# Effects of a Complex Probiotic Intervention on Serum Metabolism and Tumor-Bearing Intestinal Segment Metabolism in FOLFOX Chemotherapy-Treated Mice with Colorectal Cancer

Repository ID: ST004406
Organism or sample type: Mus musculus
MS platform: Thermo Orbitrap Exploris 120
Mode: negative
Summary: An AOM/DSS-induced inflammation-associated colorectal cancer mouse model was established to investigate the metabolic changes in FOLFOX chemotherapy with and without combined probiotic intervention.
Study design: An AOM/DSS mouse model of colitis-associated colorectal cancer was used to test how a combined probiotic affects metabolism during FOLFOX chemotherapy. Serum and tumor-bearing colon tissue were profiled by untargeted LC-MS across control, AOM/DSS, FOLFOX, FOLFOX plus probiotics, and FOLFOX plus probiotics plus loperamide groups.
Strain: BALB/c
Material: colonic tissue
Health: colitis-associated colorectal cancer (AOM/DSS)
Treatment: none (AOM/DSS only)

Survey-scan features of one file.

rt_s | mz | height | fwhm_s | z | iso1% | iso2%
182 | 784.786 | 1.1e6 | 3 | 1 | 24 | -
182 | 648.851 | 1.1e6 | 4 | 1 | 15 | 40
182 | 490.855 | 2.2e6 | 9 | 1 | 10 | 35
183 | 392.879 | 2.7e6 | 9 | 1 | 9 | 28
184 | 294.902 | 2.5e6 | 12 | - | - | -
186 | 350.868 | 1.8e6 | 9 | 1 | 6 | 29
186 | 334.837 | 1.2e6 | 9 | 1 | 5 | 26
186 | 252.892 | 1.0e6 | 10 | 1 | 3 | 22
188 | 236.860 | 1.2e6 | 9 | - | - | -
192 | 162.939 | 1.4e6 | 12 | - | - | -
194 | 193.985 | 3.7e6 | 3 | - | - | -
198 | 245.042 | 3.0e6 | 3 | - | - | -
200 | 263.011 | 1.4e6 | 16 | - | - | -
200 | 141.016 | 1.4e8 | 6 | 1 | 4 | 1
200 | 88.040 | 1.0e7 | 5 | 1 | 3 | -
200 | 223.019 | 1.0e7 | 5 | 1 | 7 | 1
200 | 305.022 | 8.6e6 | 5 | 1 | 9 | 2
200 | 387.025 | 6.3e6 | 12 | 1 | 11 | 3
200 | 212.064 | 4.6e6 | 4 | 1 | 6 | -
200 | 130.062 | 4.4e6 | 4 | 1 | 4 | -
200 | 376.070 | 1.9e6 | 4 | 1 | 11 | -
200 | 458.073 | 1.8e6 | 4 | 1 | 12 | -
200 | 294.067 | 1.4e6 | 4 | 1 | 6 | -
200 | 480.054 | 1.3e6 | 4 | 1 | 12 | -
200 | 316.049 | 1.2e6 | 4 | 1 | 12 | -
200 | 398.052 | 1.2e6 | 4 | 1 | 11 | -
200 | 213.016 | 1.2e6 | 5 | - | - | -
200 | 646.039 | 1.0e6 | 4 | 1 | 22 | -
200 | 564.037 | 1.0e6 | 5 | 1 | 16 | -
201 | 99.006 | 4.3e6 | 11 | 1 | 2 | -
201 | 469.027 | 3.0e6 | 15 | 1 | 13 | -
201 | 181.009 | 2.0e6 | 9 | 1 | 5 | -
202 | 345.014 | 3.4e6 | 15 | 1 | 9 | -
202 | 427.017 | 2.5e6 | 15 | 1 | 12 | 3
202 | 410.986 | 2.9e6 | 15 | - | - | -
202 | 328.983 | 2.1e6 | 16 | - | - | -
202 | 246.980 | 1.9e6 | 16 | - | - | -
204 | 656.994 | 1.9e6 | 13 | 1 | 17 | -
204 | 509.020 | 1.6e6 | 15 | 1 | 15 | -
204 | 614.984 | 1.2e6 | 14 | 1 | 32 | -
204 | 551.030 | 1.1e6 | 14 | - | - | -
204 | 680.956 | 1.1e6 | 13 | 1 | 15 | -
204 | 574.991 | 3.3e6 | 14 | 1 | 14 | 4
204 | 492.989 | 3.0e6 | 15 | - | - | -
205 | 532.981 | 1.4e6 | 14 | 1 | 22 | -
205 | 598.952 | 1.2e6 | 13 | 1 | 12 | -
206 | 165.019 | 1.7e7 | 3 | 1 | 9 | -
206 | 450.978 | 1.4e6 | 15 | 1 | 11 | -
206 | 121.029 | 1.1e6 | 4 | - | - | -
210 | 143.991 | 1.9e6 | 17 | 1 | 3 | -
211 | 145.014 | 1.9e6 | 4 | 1 | 5 | -
214 | 146.965 | 1.0e7 | 19 | - | - | -
214 | 115.003 | 5.3e6 | 3 | - | - | -
216 | 197.033 | 1.2e6 | 3 | - | - | -
217 | 230.039 | 1.1e6 | 9 | 1 | 7 | -
217 | 227.064 | 1.0e6 | 9 | 1 | 8 | -
219 | 121.044 | 2.6e6 | 3 | 1 | 4 | -
220 | 117.019 | 1.4e7 | 4 | 1 | 4 | 1
220 | 239.076 | 1.3e7 | 3 | 1 | 10 | 2
220 | 179.055 | 1.2e7 | 3 | 1 | 6 | 1
220 | 242.051 | 4.7e6 | 3 | 1 | 7 | -
220 | 121.032 | 3.7e6 | 3 | - | - | -
220 | 161.045 | 1.3e6 | 4 | 1 | 7 | -
220 | 73.029 | 1.1e6 | 5 | - | - | -
221 | 182.022 | 5.1e6 | 4 | 1 | 4 | -
221 | 145.061 | 5.1e6 | 4 | 1 | 5 | -
221 | 284.097 | 2.4e6 | 3 | 1 | 10 | 3
221 | 325.124 | 1.5e6 | 3 | 1 | 13 | -
221 | 480.121 | 1.2e6 | 5 | 1 | 18 | -
221 | 316.115 | 3.4e7 | 3 | 1 | 11 | 2
221 | 242.079 | 1.6e7 | 3 | 1 | 7 | 1
221 | 573.217 | 5.3e6 | 3 | 1 | 21 | 4
221 | 104.035 | 4.6e6 | 5 | 1 | 3 | -
221 | 103.003 | 2.6e6 | 7 | 1 | 4 | -
221 | 131.046 | 2.3e6 | 5 | 1 | 4 | -
221 | 398.118 | 2.0e6 | 4 | 1 | 14 | -
221 | 253.008 | 1.7e6 | 4 | - | - | -
221 | 428.107 | 1.6e6 | 3 | - | - | -
221 | 655.220 | 1.4e6 | 3 | 1 | 24 | -
221 | 171.006 | 1.2e6 | 4 | - | - | -
221 | 832.298 | 1.1e6 | 2 | - | - | -
222 | 319.090 | 2.2e6 | 4 | 1 | 9 | -
223 | 174.040 | 8.0e6 | 3 | 1 | 6 | -
223 | 302.100 | 3.0e6 | 4 | 1 | 9 | -
223 | 210.053 | 1.3e6 | 4 | 1 | 6 | -
223 | 228.063 | 1.2e6 | 4 | - | - | -
225 | 214.048 | 1.5e7 | 4 | 1 | 5 | 1
225 | 296.050 | 1.6e6 | 4 | - | - | -
225 | 383.082 | 1.7e6 | 3 | 1 | 11 | -
226 | 146.045 | 2.4e7 | 4 | 1 | 6 | 1
226 | 152.059 | 7.1e6 | 4 | - | - | -
226 | 231.023 | 3.2e6 | 4 | 1 | 6 | 2
226 | 315.080 | 2.7e6 | 3 | 1 | 9 | -
226 | 168.027 | 2.1e6 | 5 | 1 | 7 | -
226 | 250.030 | 1.6e6 | 5 | 1 | 9 | -
226 | 321.093 | 1.4e6 | 3 | - | - | -
226 | 337.061 | 1.2e6 | 3 | 1 | 10 | -
228 | 146.965 | 4.6e6 | 16 | - | - | -
230 | 217.007 | 1.4e6 | 6 | 1 | 5 | -
230 | 236.014 | 1.2e6 | 7 | 1 | 7 | -
